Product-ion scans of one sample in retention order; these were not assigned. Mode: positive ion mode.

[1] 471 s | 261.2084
mz,intensity
136.920,51
137.111,56
170.970,46
183.095,52
185.049,57
203.100,62
241.009,54
241.109,51
243.183,43
251.108,63
256.956,47
258.284,51
259.113,33
259.198,73
259.277,100

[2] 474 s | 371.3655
mz,intensity
129.053,61
133.095,61
169.101,52
186.052,45
193.053,52
201.038,46
201.131,99
211.209,56
215.142,49
251.139,50
257.217,44
260.103,43
280.105,48
293.133,50
294.364,50
299.187,48
301.193,59
303.182,46
306.151,50
311.186,48
311.227,44
312.239,57
318.883,50
322.121,52
324.328,61
326.197,52
329.161,54
343.036,49
347.228,43
358.228,44
369.205,77
369.247,100
369.347,51
369.427,45

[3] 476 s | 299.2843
mz,intensity
93.067,57
107.967,46
113.054,55
129.106,51
135.120,49
139.143,50
145.111,65
151.145,82
155.069,57
156.087,52
156.107,49
156.891,69
159.112,44
181.156,54
182.977,49
189.011,49
194.111,64
195.210,49
202.021,47
207.172,57
219.209,55
220.945,47
236.135,47
237.214,97
238.225,56
241.154,56
253.219,47
254.258,46
255.230,47
256.146,49
256.232,61
279.227,47
282.900,45
283.174,100
297.174,56
297.304,60

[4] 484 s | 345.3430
mz,intensity
128.958,75
132.986,65
133.083,71
162.992,71
167.146,83
187.008,68
210.845,62
217.111,62
244.910,58
258.226,70
267.210,67
275.162,70
278.898,72
283.857,88
287.192,57
290.943,55
303.144,51
309.261,75
310.052,68
311.947,59
327.193,100
331.286,52
341.119,58
342.222,58
343.195,72
343.219,67
343.265,75

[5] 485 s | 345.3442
mz,intensity
133.101,65
157.097,46
158.114,47
164.987,54
193.097,59
214.821,48
215.136,49
262.976,52
265.189,57
275.228,60
279.229,52
287.043,42
303.233,53
306.084,46
315.937,42
325.094,45
327.203,60
331.247,45
342.910,51
343.061,45
343.124,46
343.222,100
343.281,76

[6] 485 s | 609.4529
mz,intensity
216.987,37
238.141,37
252.117,45
289.039,33
292.932,42
323.063,33
334.208,39
371.165,37
414.150,44
460.230,35
472.901,36
474.209,34
474.967,38
475.213,40
477.225,38
486.202,76
486.282,33
503.249,58
504.247,34
515.236,39
517.226,34
518.238,41
521.212,59
533.235,41
548.246,38
549.243,35
550.252,100
551.248,59
552.257,34
559.231,55
577.255,41
591.265,78
592.267,38
594.276,34
605.410,38
606.733,41

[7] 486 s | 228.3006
mz,intensity
63.059,51
91.977,42
109.096,66
110.983,40
120.085,50
129.950,49
143.936,52
143.959,100
145.926,80
147.930,56
147.959,48
151.088,68
158.969,44
181.099,42
181.944,47
185.127,50
186.955,72
189.925,44
194.904,51
200.138,45
203.181,52
211.098,43

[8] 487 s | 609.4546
mz,intensity
148.987,76
158.083,58
158.978,52
173.989,51
192.948,48
203.967,47
251.123,53
264.187,66
293.108,54
345.083,53
345.867,52
407.893,60
421.233,56
424.834,56
435.252,47
447.310,52
478.246,51
478.838,52
479.265,53
485.194,53
486.192,51
503.249,53
515.243,89
516.217,54
525.234,47
531.255,52
533.813,49
535.253,64
545.265,48
550.257,100
551.252,61
563.251,78
594.401,51
606.379,69
607.328,59
607.458,47

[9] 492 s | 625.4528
mz,intensity
200.956,43
208.144,37
226.948,63
267.211,43
307.228,35
307.859,32
319.164,32
369.251,34
402.915,43
405.219,34
410.192,31
413.179,47
424.890,32
428.209,34
451.214,79
452.215,76
465.228,100
466.240,63
467.252,31
492.854,42
493.268,63
494.257,65
504.255,34
519.205,33
521.248,63
523.233,34
524.245,50
527.259,44
537.246,37
538.252,58
540.284,43
549.387,35
566.256,48
622.385,38
623.253,34
623.368,72

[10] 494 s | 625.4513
mz,intensity
226.957,21
420.225,27
421.243,19
422.236,29
451.212,67
452.220,39
453.216,21
465.230,81
466.233,99
467.236,20
468.242,27
474.237,18
477.266,17
478.236,18
492.215,25
493.255,74
494.260,31
503.242,30
503.305,21
504.244,28
509.218,23
521.256,22
522.262,23
523.236,50
524.232,25
526.260,25
537.248,55
538.256,100
539.254,38
549.235,19
565.239,84
566.249,40
581.270,43
616.251,16
623.266,21
623.370,22

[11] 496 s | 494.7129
mz,intensity
90.973,58
115.074,54
149.015,50
205.035,55
207.126,64
226.945,95
242.285,95
243.288,54
271.089,47
281.139,56
283.908,51
288.919,100
349.166,50
349.203,51
359.058,62
372.156,63
380.248,59
382.832,46
409.319,49
425.000,46
429.219,40
437.286,65
450.191,45
455.305,67
463.270,58
463.779,45
481.343,51
491.292,51

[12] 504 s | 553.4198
mz,intensity
119.085,19
127.037,26
216.933,23
218.065,18
245.971,20
253.058,18
265.963,17
269.216,25
309.129,22
329.835,16
352.835,16
361.173,18
401.269,20
419.179,26
430.288,16
467.202,24
472.900,20
484.247,16
495.246,17
520.306,16
551.293,17
551.354,100
551.401,14
551.837,28

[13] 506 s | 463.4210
mz,intensity
245.098,57
262.923,60
314.815,100
336.841,56
355.081,60
365.089,68
406.246,59
416.208,65
461.281,59

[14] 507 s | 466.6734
mz,intensity
129.982,44
207.097,37
214.247,73
227.196,38
236.163,44
239.858,54
242.285,53
251.051,100
253.102,41
260.100,46
262.945,46
265.960,81
270.977,51
277.242,48
328.989,47
329.830,44
347.851,40
351.854,41
352.853,40
353.934,37
373.185,46
381.164,48
389.290,46
391.858,44
403.247,40
410.898,45
411.210,34
436.484,75
448.331,38
463.275,81
463.766,46
464.301,54

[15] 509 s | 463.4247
mz,intensity
156.144,63
224.061,65
255.926,70
368.170,74
375.255,75
393.205,58
394.224,65
420.218,100
446.726,65
461.254,65

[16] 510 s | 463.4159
mz,intensity
144.101,80
196.982,59
235.936,59
242.283,100
289.134,46
295.129,45
327.950,51
377.212,45
383.322,44
383.793,50
389.710,47
397.276,50
401.156,54
443.364,54
447.290,46
460.278,54

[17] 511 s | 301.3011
mz,intensity
98.100,45
158.117,51
177.111,45
189.164,36
201.156,47
207.132,41
207.203,40
219.905,44
221.131,65
222.248,49
240.228,42
241.198,38
257.252,100
258.251,83
272.699,51
283.251,46
291.171,45
298.238,51
299.105,44

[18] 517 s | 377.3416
mz,intensity
100.074,5
156.137,100
157.139,6
201.170,9
241.086,7
247.072,7
250.077,6
297.187,6
333.881,6
335.053,6
375.250,6

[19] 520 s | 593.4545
mz,intensity
179.121,9
213.144,11
217.099,9
220.932,11
226.952,10
303.219,11
360.162,9
434.252,10
443.849,9
446.210,15
447.212,13
459.217,9
460.226,32
461.228,25
462.232,9
473.232,9
477.225,17
479.854,13
487.252,10
492.250,11
499.863,8
503.763,9
506.227,15
506.853,9
518.233,11
519.235,13
520.255,9
532.255,10
533.253,100
534.249,24
535.262,21
546.237,9
563.366,11
564.235,9
575.315,9
591.270,12

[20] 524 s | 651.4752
mz,intensity
110.082,30
131.074,26
181.983,28
223.056,26
226.956,24
262.907,24
262.997,25
271.099,30
272.070,26
354.969,22
373.259,25
378.898,26
385.216,24
419.274,28
447.898,24
488.337,24
492.244,24
505.210,24
508.340,28
516.812,26
529.286,29
541.745,24
564.225,25
591.263,46
591.298,38
592.265,55
593.277,100
594.279,74
595.296,25
595.343,23
607.301,24
623.271,31
648.405,45
648.649,23
649.388,43
649.445,36

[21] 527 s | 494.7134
mz,intensity
129.998,55
158.961,45
217.956,49
226.950,78
232.126,49
242.281,100
265.964,54
288.917,65
293.055,51
293.280,63
330.861,47
357.145,45
357.913,49
362.930,62
373.950,54
411.258,46
424.914,58
425.862,53
428.502,65
434.105,46
451.213,49
453.773,51
456.311,51
463.766,51
465.302,50
473.072,54
491.284,51
492.280,46

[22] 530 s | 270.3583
mz,intensity
91.055,97
133.978,100
167.106,79
186.865,60
192.897,72
205.119,79
208.941,64

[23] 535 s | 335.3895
mz,intensity
105.069,68
129.988,66
151.093,100
154.118,50
189.117,44
202.147,66
235.945,62
267.171,56
287.077,43
294.886,49
295.194,49
295.300,52
296.296,48
332.338,43
333.109,55
333.140,60
333.674,65

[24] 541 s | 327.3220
mz,intensity
102.094,53
121.105,46
186.221,47
200.179,57
205.187,42
248.242,40
258.096,50
259.076,39
267.267,43
283.182,48
284.267,55
284.281,46
284.290,100
284.342,46
285.174,38
285.302,45
295.196,42
325.144,50
325.187,42

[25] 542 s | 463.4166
mz,intensity
188.149,75
193.085,76
242.289,85
243.056,69
250.079,65
268.286,69
270.317,75
327.227,69
327.242,84
334.177,60
336.174,73
337.175,94
354.216,67
372.706,71
382.175,85
393.248,49
395.219,75
396.961,100
402.183,67
421.131,69
438.142,80
445.007,65
461.167,84

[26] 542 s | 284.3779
mz,intensity
83.087,62
92.938,41
98.103,38
111.116,44
112.119,42
123.116,40
125.093,100
127.148,60
135.118,73
142.124,47
142.955,39
143.101,89
149.133,92
151.153,42
153.125,76
153.163,42
155.144,39
185.191,39
185.844,44
189.160,42
205.207,59
207.181,52
209.187,85
213.179,55
223.211,42
223.244,39
227.128,53
229.075,52
241.214,49
247.240,86
248.255,45
254.155,49
265.253,84
282.015,55
282.282,62
282.319,42

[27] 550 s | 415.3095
mz,intensity
116.054,59
125.131,42
147.115,51
158.965,60
172.117,100
173.118,87
199.170,46
226.951,53
243.065,44
297.278,40
300.142,44
328.290,40
329.662,49
339.315,55
349.171,47
360.172,46
379.187,65
412.377,41
413.185,48
413.208,76
413.271,57
413.305,34

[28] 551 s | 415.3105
mz,intensity
116.050,31
139.146,41
149.132,42
152.074,31
162.970,37
165.118,31
172.113,100
173.114,51
175.153,37
190.945,34
198.129,33
214.172,50
231.091,29
243.065,46
278.896,50
300.142,72
301.143,32
325.046,36
327.148,35
338.282,46
349.188,33
353.250,32
366.406,31
371.171,31
410.944,30
413.180,33
413.217,37
413.277,77
413.368,30

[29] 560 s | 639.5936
mz,intensity
158.966,71
226.951,98
273.177,86
275.160,100
289.133,92
338.989,78
339.231,88
373.813,88
408.821,71
536.294,96
555.351,78
561.237,84
569.318,86
620.656,71
637.262,76
637.390,80
637.938,88

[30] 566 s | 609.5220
mz,intensity
129.987,50
135.007,58
165.024,50
165.159,57
200.963,41
226.954,53
265.958,40
274.972,42
288.929,40
315.200,62
341.065,51
398.194,42
401.927,49
404.925,44
406.965,47
421.241,62
463.211,46
464.518,61
467.804,46
473.892,42
473.991,45
474.945,47
476.265,59
493.250,45
506.301,46
515.362,48
529.230,43
536.303,54
553.269,79
561.704,48
565.463,47
574.326,45
581.302,100
582.315,71
606.390,44
607.387,45

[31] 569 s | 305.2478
mz,intensity
288.767,100
303.099,87

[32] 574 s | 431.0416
mz,intensity
95.083,9
109.041,8
121.102,10
158.965,14
159.119,8
173.076,7
173.125,9
181.122,9
184.890,9
188.099,10
226.894,8
226.950,100
252.861,8
291.923,8
294.939,10
311.301,8
353.302,7
354.664,7
357.270,9
367.183,11
377.317,7
391.284,7
395.332,9
397.737,9
401.141,7
415.242,7
428.315,7
429.199,7
429.257,7
429.316,6
429.376,9

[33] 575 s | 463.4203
mz,intensity
194.935,75
220.957,67
226.941,61
227.136,84
257.936,75
259.921,64
262.951,59
306.211,72
310.898,57
313.203,57
314.278,82
325.304,62
327.933,61
330.832,87
355.215,61
381.052,80
390.713,70
397.888,82
406.210,100
461.153,70
461.239,80
461.807,79

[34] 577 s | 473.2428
mz,intensity
116.050,5
117.055,4
118.043,3
171.063,4
172.114,17
173.116,3
174.111,4
189.019,4
200.949,8
206.957,3
221.146,5
226.947,2
266.962,3
275.268,3
286.035,3
287.038,2
295.889,3
333.955,4
349.189,3
375.421,4
384.177,4
393.297,3
397.142,3
405.195,4
405.864,3
423.230,3
441.256,4
441.758,3
459.280,4
461.840,3
470.281,3
471.105,100
471.185,4
471.285,6
471.318,6
473.245,3

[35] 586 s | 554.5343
mz,intensity
212.232,36
215.143,27
216.925,32
217.077,22
226.950,49
227.950,24
243.121,26
265.899,28
320.863,35
348.016,24
349.908,23
350.939,26
371.934,23
375.855,28
402.797,39
415.158,30
417.736,30
418.936,24
420.895,22
451.379,25
475.717,24
480.537,27
483.844,22
484.282,22
485.316,24
486.856,24
488.772,23
543.381,32
543.894,32
551.350,100
551.833,45
551.896,39
552.366,39
552.621,26
552.682,35
552.827,28

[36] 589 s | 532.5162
mz,intensity
129.987,48
158.966,37
173.071,36
177.121,44
188.099,44
207.038,40
216.921,40
226.951,93
232.123,40
241.167,42
242.922,46
254.149,67
262.965,51
270.968,42
318.792,46
328.899,49
331.256,40
332.815,40
358.761,46
368.026,35
391.922,42
395.218,44
455.306,40
509.210,39
515.357,40
521.359,43
521.864,38
522.364,46
525.292,42
529.325,56
529.819,100
529.866,38
530.340,88
530.387,42
530.525,66
530.873,51

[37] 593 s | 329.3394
mz,intensity
107.082,41
112.119,37
169.115,46
173.149,32
268.266,35
270.281,38
277.210,36
285.277,70
286.278,100
287.281,29
290.941,37
293.912,34
297.192,30
305.752,34
327.169,37
327.242,41

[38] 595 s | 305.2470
mz,intensity
143.975,40
186.123,41
216.160,34
237.115,50
243.938,41
264.898,37
303.098,100
303.139,68

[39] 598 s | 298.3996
mz,intensity
109.101,49
115.051,50
132.984,69
184.891,100
190.082,46
211.091,62
227.865,55
256.256,50
283.174,60
296.170,58

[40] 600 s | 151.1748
mz,intensity
83.030,8
106.066,14
107.068,7
120.078,9
121.091,9
122.096,10
134.019,9
134.094,33
135.104,100
136.107,7
148.110,9

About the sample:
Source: Cyanobacteria
MS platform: maXis
Preparation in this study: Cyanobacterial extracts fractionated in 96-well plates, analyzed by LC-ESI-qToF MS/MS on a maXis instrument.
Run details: method: LC-ESI-qToF MS/MS, maXis
Dataset: Cyanobacteria
MassIVE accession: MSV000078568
